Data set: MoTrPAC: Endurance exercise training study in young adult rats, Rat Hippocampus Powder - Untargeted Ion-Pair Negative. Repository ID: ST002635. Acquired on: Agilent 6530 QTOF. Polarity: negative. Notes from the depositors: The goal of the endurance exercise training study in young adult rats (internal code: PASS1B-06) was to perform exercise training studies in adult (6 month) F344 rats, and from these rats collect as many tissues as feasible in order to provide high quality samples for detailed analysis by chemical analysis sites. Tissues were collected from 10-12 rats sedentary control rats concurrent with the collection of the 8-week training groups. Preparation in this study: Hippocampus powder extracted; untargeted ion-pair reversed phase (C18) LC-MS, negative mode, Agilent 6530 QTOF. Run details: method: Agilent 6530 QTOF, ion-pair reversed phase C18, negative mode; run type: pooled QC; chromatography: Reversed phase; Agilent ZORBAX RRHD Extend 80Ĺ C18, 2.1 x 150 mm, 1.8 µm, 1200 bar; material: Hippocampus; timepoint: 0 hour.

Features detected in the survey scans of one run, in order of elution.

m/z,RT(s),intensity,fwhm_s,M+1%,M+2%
397.005,122,7.3e2,8,-,-
610.901,122,6.4e2,9,-,-
656.958,123,1.6e3,19,-,-
580.987,123,1.5e3,16,-,-
703.003,123,1.3e3,15,-,-
696.917,123,1.0e3,5,-,-
600.950,123,1.0e3,8,-,-
463.012,124,2.4e3,16,-,-
538.999,124,1.8e3,15,-,-
574.951,124,1.5e3,18,-,-
592.939,124,1.1e3,12,-,-
674.941,124,1.1e3,20,-,-
644.990,124,1.0e3,19,-,-
698.932,124,1.0e3,16,-,-
299.007,124,1.0e3,17,-,-
716.885,124,9.7e2,12,-,-
696.987,124,9.4e2,16,-,-
594.938,124,7.7e2,7,-,-
838.948,124,7.5e2,11,-,-
796.890,124,7.2e2,9,-,-
545.015,125,2.0e3,15,-,-
734.935,125,1.1e3,11,-,-
576.939,125,9.5e2,37,-,-
955.968,125,8.4e2,5,-,-
442.040,127,1.1e3,9,-,-
460.013,128,8.3e2,9,-,-
1062.013,128,8.1e2,16,-,-
717.077,129,7.1e2,9,-,-
640.090,129,6.8e2,8,-,-
180.066,130,1.9e3,9,-,-
491.133,130,1.4e3,12,-,-
333.143,130,9.9e2,6,-,-
737.138,130,6.1e2,7,-,-
568.224,131,1.8e3,7,-,-
540.106,131,1.1e3,29,-,-
618.216,131,1.1e3,6,-,-
459.113,131,9.9e2,7,-,-
536.207,131,9.5e2,4,-,-
776.200,131,7.0e2,6,-,-
415.147,132,1.6e3,7,-,-
409.130,132,1.4e3,12,-,-
283.163,132,1.3e3,5,-,-
562.205,132,1.3e3,11,-,-
694.202,132,1.1e3,6,-,-
513.116,132,1.0e3,7,-,-
600.248,132,8.6e2,6,-,-
130.088,132,8.6e2,6,-,-
622.112,132,8.3e2,9,-,-
573.134,132,8.1e2,9,-,-
215.065,132,7.7e2,6,-,-
132.923,132,6.8e2,13,-,-
486.222,133,1.1e3,4,-,-
480.203,133,1.1e3,12,-,-
541.121,133,9.3e2,9,-,-
1051.946,133,9.0e2,17,-,-
518.246,133,8.9e2,4,-,-
612.194,133,8.8e2,6,-,-
383.123,133,7.5e2,6,-,-
1039.070,133,6.1e2,9,-,-
497.152,134,1.3e3,9,-,-
644.208,134,9.6e2,11,-,-
673.111,134,9.1e2,10,-,-
420.058,134,7.4e2,10,-,-
755.115,134,6.5e2,7,-,-
704.030,135,9.0e2,15,-,-
806.007,135,7.3e2,9,-,-
652.062,135,6.8e2,4,-,-
549.051,135,6.5e2,13,-,-
656.954,136,7.8e2,5,-,-
792.059,137,1.1e3,11,-,-
552.059,138,2.1e3,25,-,-
621.005,138,8.9e2,8,-,-
1040.043,138,7.7e2,12,-,-
452.083,139,2.4e3,12,-,-
470.056,139,1.5e3,22,-,-
599.143,139,1.4e3,20,-,-
769.168,139,9.3e2,18,-,-
798.068,139,7.5e2,6,-,-
623.132,140,2.2e3,12,-,-
543.126,140,1.3e3,10,-,-
478.142,140,1.3e3,10,-,-
446.066,140,1.2e3,23,-,-
541.130,141,2.3e3,14,-,-
776.207,141,1.7e3,8,-,-
576.159,141,1.4e3,9,-,-
681.145,141,1.3e3,17,-,-
611.177,141,1.2e3,9,-,-
759.344,141,1.2e3,5,-,-
625.129,141,1.1e3,12,-,-
554.129,141,1.1e3,12,-,-
588.110,141,1.1e3,9,-,-
670.212,141,1.1e3,7,-,-
517.138,141,1.0e3,11,-,-
288.077,141,1.0e3,14,-,-
606.172,141,9.8e2,7,-,-
929.284,141,9.2e2,6,-,-
713.221,141,7.8e2,9,-,-
783.117,141,7.4e2,8,-,-
430.075,141,6.4e2,7,-,-
124.008,142,2.4e3,11,-,-
212.091,142,2.3e3,10,-,-
524.264,142,2.1e3,10,-,-
682.253,142,2.0e3,10,-,-
694.205,142,2.0e3,9,-,-
442.262,142,2.0e3,7,-,-
705.135,142,1.9e3,15,-,-
549.215,142,1.8e3,7,-,-
583.299,142,1.5e3,6,-,-
747.306,142,1.5e3,7,-,-
607.291,142,1.3e3,4,-,-
459.125,142,1.2e3,10,-,-
758.235,142,1.2e3,8,-,-
753.325,142,1.1e3,6,-,-
778.205,142,9.7e2,6,-,-
787.145,142,9.4e2,8,-,-
717.097,142,9.0e2,13,-,-
674.126,142,7.8e2,6,-,-
691.191,142,6.7e2,6,-,-
396.140,143,2.4e3,12,-,-
665.304,143,2.3e3,6,-,-
215.065,143,2.1e3,6,-,-
359.149,143,2.1e3,8,-,-
595.338,143,2.1e3,6,-,-
676.233,143,2.0e3,9,-,-
536.218,143,2.0e3,6,-,-
530.196,143,1.9e3,8,-,-
677.342,143,1.5e3,6,-,-
618.220,143,1.5e3,7,-,-
614.199,143,1.5e3,9,-,-
643.170,143,1.4e3,10,-,-
588.211,143,1.4e3,4,-,-
702.289,143,1.4e3,4,-,-
696.277,143,1.4e3,6,-,-
696.202,143,1.4e3,10,-,-
714.243,143,1.3e3,7,-,-
835.330,143,1.2e3,6,-,-
99.926,143,1.1e3,35,-,-
505.085,143,1.1e3,13,-,-
742.396,143,1.1e3,7,-,-
847.277,143,1.1e3,6,-,-
665.155,143,9.8e2,8,-,-
572.099,143,9.1e2,12,-,-
621.129,143,9.0e2,7,-,-
561.169,143,8.9e2,8,-,-
763.149,143,8.6e2,13,-,-
567.189,143,7.9e2,7,-,-
539.127,143,6.8e2,5,-,-
699.115,144,1.9e3,14,-,-
631.219,144,1.9e3,8,-,-
546.040,144,1.5e3,26,-,-
453.192,144,1.4e3,12,-,-
606.270,144,1.4e3,8,-,-
683.273,144,1.3e3,6,-,-
535.109,144,1.3e3,11,-,-
576.104,144,1.2e3,8,59,-
630.039,144,1.1e3,16,-,-
863.126,144,1.1e3,10,-,-
829.310,144,1.0e3,8,-,-
676.134,144,9.5e2,6,-,-
698.104,144,9.3e2,14,-,-
752.218,144,9.1e2,9,-,-
741.101,144,8.6e2,9,-,-
423.081,144,8.3e2,7,-,-
581.070,144,7.5e2,7,-,-
682.144,144,7.3e2,7,-,-
365.169,145,1.9e3,11,-,-
625.200,145,1.7e3,8,-,-
629.151,145,1.6e3,18,-,-
380.178,145,1.6e3,7,-,-
370.079,145,1.5e3,18,-,-
687.162,145,1.4e3,12,-,-
781.122,145,1.4e3,21,53,-
547.148,145,1.3e3,16,-,-
375.160,145,1.2e3,6,-,-
130.087,145,1.2e3,8,-,-
707.128,145,1.1e3,10,-,-
688.181,145,1.1e3,9,-,-
499.066,145,1.1e3,7,-,-
417.064,145,1.0e3,5,-,-
711.152,145,1.0e3,12,-,-
574.096,145,8.8e2,8,-,-
146.966,145,7.7e2,12,-,-
617.204,145,7.7e2,8,-,-
622.121,145,6.2e2,12,-,-
617.112,146,1.6e3,19,-,-
701.111,146,1.5e3,15,-,-
402.158,146,1.4e3,9,-,-
770.186,146,1.3e3,6,-,-
717.088,146,1.1e3,7,-,-
465.146,146,1.0e3,16,-,-
799.099,146,9.7e2,17,-,-
100.934,146,9.6e2,9,-,-
646.020,146,9.1e2,17,-,-
132.924,146,9.0e2,17,-,-
706.135,146,8.2e2,12,-,-
458.101,147,1.8e3,20,-,-
610.071,147,1.5e3,26,-,-
621.020,147,1.3e3,8,-,-
472.123,147,1.2e3,9,-,-
735.085,147,1.2e3,9,-,-
854.189,147,1.0e3,10,-,-
527.067,147,7.6e2,7,-,-
671.051,147,6.9e2,9,-,-
615.006,147,6.6e2,10,-,-
628.043,148,2.2e3,26,-,-
216.854,148,1.8e3,21,-,-
634.059,148,1.6e3,13,-,-
611.181,148,1.1e3,5,-,-
697.006,148,9.0e2,10,-,-
143.992,149,1.5e3,15,-,-
710.047,149,1.5e3,27,-,-
505.034,149,1.2e3,9,-,-
359.005,149,1.0e3,5,-,-
423.031,149,7.8e2,11,-,-
549.054,149,7.3e2,6,-,-
644.994,149,6.8e2,16,-,-
616.088,150,1.7e3,24,-,-
712.042,150,1.4e3,5,-,-
692.076,150,1.3e3,22,-,-
528.068,150,1.2e3,26,-,-
805.994,150,6.9e2,6,-,-
652.057,151,8.2e2,8,-,-
802.966,152,9.1e2,15,-,-
878.960,152,7.4e2,11,-,-
1052.952,152,6.6e2,11,-,-
640.971,153,1.1e3,13,-,-
639.975,153,7.8e2,8,-,-
838.946,153,6.3e2,9,-,-
621.001,154,1.4e3,17,-,-
374.993,154,1.1e3,17,-,-
562.989,154,1.1e3,15,-,-
545.015,154,1.1e3,15,-,-
732.938,154,1.0e3,9,-,-
722.969,154,9.9e2,12,-,-
898.928,154,7.9e2,11,-,-
752.036,154,7.8e2,7,-,-
674.939,154,7.5e2,14,-,-
299.006,154,7.4e2,14,-,-
712.882,154,6.5e2,10,-,-
614.918,155,9.8e2,16,-,-
756.946,155,9.6e2,9,-,-
516.956,155,9.2e2,26,-,-
740.939,155,8.9e2,13,-,-
814.933,155,8.9e2,13,-,-
632.955,155,8.0e2,17,-,-
814.849,155,6.8e2,10,-,-
612.905,155,6.1e2,12,-,-
556.971,156,2.4e3,17,-,-
474.968,156,1.6e3,14,-,-
456.997,156,1.2e3,13,-,-
703.003,156,1.1e3,13,-,-
680.961,156,8.4e2,10,-,-
636.968,156,7.2e2,12,-,-
611.925,156,6.5e2,12,-,-
638.971,157,1.8e3,17,-,-
714.958,157,1.6e3,13,-,-
720.976,157,1.3e3,10,-,-
658.942,157,1.2e3,7,-,-
796.963,157,1.1e3,12,-,-
498.983,157,1.0e3,7,-,-
738.948,157,8.8e2,16,-,-
505.002,157,8.5e2,13,-,-
698.939,157,7.3e2,10,-,-
896.941,157,7.0e2,7,-,-
790.882,157,6.1e2,4,-,-
463.013,158,1.6e3,20,-,-
538.996,158,1.5e3,14,-,-
662.986,158,1.1e3,12,-,-
736.920,158,7.0e2,8,-,-
692.907,158,6.8e2,14,-,-
816.932,158,6.5e2,5,-,-
818.922,158,6.5e2,7,-,-
598.961,159,1.0e3,12,-,-
574.955,159,9.2e2,4,-,-
690.915,159,8.4e2,11,-,-
762.965,159,8.2e2,13,-,-
627.012,159,8.1e2,12,-,-
654.933,159,7.3e2,12,-,-
587.005,159,7.3e2,9,-,-
728.834,159,6.0e2,6,-,-
217.003,160,1.4e3,40,-,-
592.940,160,7.4e2,19,-,-
480.984,161,1.5e3,18,-,-
734.925,161,8.9e2,17,-,-
596.954,162,6.8e2,9,-,-
562.983,163,9.2e2,22,-,-
680.957,163,7.9e2,20,-,-
511.953,164,8.9e2,8,-,-
558.964,164,7.1e2,5,-,-
656.932,165,8.6e2,10,-,-
514.959,165,8.0e2,15,-,-
805.985,166,1.9e3,6,-,-
1062.015,166,1.2e3,11,-,-
966.004,166,7.2e2,8,-,-
217.853,167,8.6e2,10,-,-
159.940,168,8.4e2,9,-,-
596.954,175,6.6e2,8,-,-
374.993,180,1.1e3,10,-,-
634.872,186,8.3e2,24,-,-
720.971,187,1.0e3,14,-,-
538.997,187,9.7e2,14,-,-
660.936,187,6.0e2,5,-,-
816.917,187,6.0e2,5,-,-
474.967,188,8.7e2,13,-,-
674.944,188,7.8e2,15,-,-
714.956,188,6.7e2,31,-,-
638.969,189,1.1e3,24,-,-
199.850,189,9.1e2,8,-,-
498.982,190,9.8e2,31,-,-
99.926,190,7.9e2,38,-,-
632.954,191,8.2e2,10,-,-
618.922,191,7.9e2,9,-,-
716.948,191,6.7e2,9,-,-
662.991,191,6.1e2,12,-,-
620.997,192,9.5e2,43,-,-
614.919,192,8.7e2,24,-,-
796.950,192,8.5e2,5,-,-
592.937,192,7.7e2,18,-,-
638.887,192,6.6e2,8,-,-
492.959,192,6.0e2,10,-,-
511.950,193,1.4e3,8,-,-
658.944,193,7.9e2,40,-,-
720.889,193,6.3e2,6,-,-
558.967,194,9.9e2,8,-,-
299.005,194,8.0e2,6,-,-
576.943,194,7.9e2,24,-,-
756.879,194,7.6e2,9,-,-
392.965,194,6.6e2,13,-,-
690.919,194,6.3e2,17,-,-
474.970,195,1.1e3,12,-,-
593.954,195,8.6e2,8,-,-
698.939,195,6.7e2,7,-,-
693.929,196,7.0e2,5,-,-
598.959,197,1.2e3,7,-,-
774.917,197,8.4e2,8,-,-
429.949,197,7.3e2,11,-,-
736.908,197,7.1e2,19,-,-
592.944,199,1.1e3,18,-,-
656.951,199,1.0e3,31,-,-
680.959,199,7.7e2,21,-,-
504.999,199,6.4e2,11,-,-
562.986,200,8.9e2,14,-,-
656.965,200,7.3e2,12,-,-
102.976,200,6.1e2,6,-,-
692.916,201,7.8e2,16,-,-
752.898,201,7.3e2,11,-,-
416.979,201,6.1e2,6,-,-
700.938,202,8.6e2,6,-,-
675.949,202,7.4e2,30,-,-
618.936,202,7.0e2,12,-,-
573.963,202,6.6e2,7,-,-
580.984,203,9.8e2,28,-,-
118.927,203,6.5e2,18,-,-
674.937,204,8.5e2,25,-,-
749.852,205,7.4e2,12,-,-
696.919,205,7.0e2,15,-,-
966.000,205,6.5e2,36,-,-
587.004,205,6.4e2,21,-,-
141.016,206,9.5e2,9,-,-
742.928,206,6.3e2,8,-,-
600.957,206,6.1e2,13,-,-
580.985,208,9.6e2,12,-,-
716.916,208,6.7e2,7,-,-
1052.948,208,6.6e2,17,-,-
574.954,209,1.1e3,6,-,-
576.935,209,6.0e2,9,-,-
99.926,210,1.1e3,8,-,-
611.925,210,8.9e2,26,-,-
798.942,210,6.9e2,11,-,-
640.961,210,6.7e2,14,-,-
774.915,210,6.1e2,7,-,-
674.945,211,9.5e2,9,-,-
811.900,211,7.3e2,7,-,-
532.917,211,6.1e2,7,-,-
769.915,212,6.5e2,6,-,-
750.919,212,6.2e2,8,-,-
730.907,213,7.4e2,9,-,-
734.912,214,8.6e2,8,-,-
522.971,214,8.1e2,4,-,-
596.953,214,6.3e2,7,-,-
516.956,215,9.1e2,33,-,-
159.940,215,7.8e2,28,-,-
717.940,215,7.3e2,7,-,-
118.926,215,6.9e2,11,-,-
734.929,215,6.1e2,10,-,-
117.928,216,9.1e2,8,-,-
443.037,216,8.5e2,5,-,-
535.157,217,1.2e3,7,-,-
366.998,219,1.1e3,14,-,-
544.046,219,9.2e2,11,-,-
353.028,219,9.2e2,11,-,-
1116.022,219,8.4e2,6,-,-
700.045,219,8.3e2,5,-,-
913.042,219,7.8e2,6,91,-
522.061,219,7.5e2,7,-,-
414.128,220,7.9e2,6,-,-
908.029,220,7.0e2,5,-,-
725.036,220,6.0e2,6,-,-
331.046,221,1.3e3,9,-,-
982.021,221,1.1e3,29,-,-
